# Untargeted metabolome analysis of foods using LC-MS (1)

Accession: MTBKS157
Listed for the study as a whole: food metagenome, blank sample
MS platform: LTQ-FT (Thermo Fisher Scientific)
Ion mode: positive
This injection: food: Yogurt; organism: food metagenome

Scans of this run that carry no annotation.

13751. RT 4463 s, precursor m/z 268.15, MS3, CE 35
212.1541:999 252.1334:59

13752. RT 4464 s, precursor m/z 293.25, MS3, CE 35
158.8397:72 173.1478:48 197.1287:131 199.0017:53 207.2483:200 211.1429:67 231.4113:49 235.1270:212 237.0477:933 247.2305:50 251.0335:76 257.3304:43 265.3741:63 275.2726:999

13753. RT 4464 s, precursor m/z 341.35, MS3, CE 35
110.7523:117 122.9761:78 142.8250:87 158.9025:116 173.0105:136 178.2314:86 191.0671:233 233.2734:90 251.2744:55 259.2112:166 271.3749:63 296.9251:60 313.3425:87 323.2305:999

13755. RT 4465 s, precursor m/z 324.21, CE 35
268.2258:999

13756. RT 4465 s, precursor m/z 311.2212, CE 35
237.0403:70 253.3113:45 255.1159:101 275.2268:81 293.1309:999

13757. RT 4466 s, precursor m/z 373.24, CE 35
147.0218:41 167.1131:48 189.0871:39 254.2195:41 265.2122:40 269.3217:46 279.0720:231 279.6926:36 337.3067:126 345.3138:80 355.2031:999 356.1416:75

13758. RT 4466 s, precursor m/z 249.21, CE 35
116.9138:79 173.0787:999 174.8875:159 193.2437:46 202.9831:31 231.0532:166

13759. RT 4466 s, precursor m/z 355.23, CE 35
130.9996:31 199.1583:49 223.0643:39 227.0434:36 243.1986:62 261.1796:39 314.0902:148 337.2804:999 338.0737:31

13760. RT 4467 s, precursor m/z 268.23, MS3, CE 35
212.1111:999 252.2379:70

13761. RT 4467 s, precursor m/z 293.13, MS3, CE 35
148.8726:54 169.1191:60 181.1345:47 183.2130:41 193.0428:91 197.0059:79 209.2029:88 221.2731:50 227.4424:56 235.2001:142 237.0341:999 239.3130:65 257.3548:125 275.1636:646

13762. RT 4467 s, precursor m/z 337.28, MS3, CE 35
117.0918:61 118.9764:73 131.1362:103 150.7126:77 180.9790:160 183.0383:82 228.8444:54 243.3033:168 281.0093:68 291.5617:63 295.3811:275 301.4925:130 309.1191:102 319.2944:999

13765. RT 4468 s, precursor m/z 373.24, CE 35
214.8782:33 227.1420:55 279.2535:52 281.2487:95 287.2374:34 297.1764:42 309.3646:51 327.3844:43 328.8644:39 337.3479:79 355.3000:999 356.2459:56
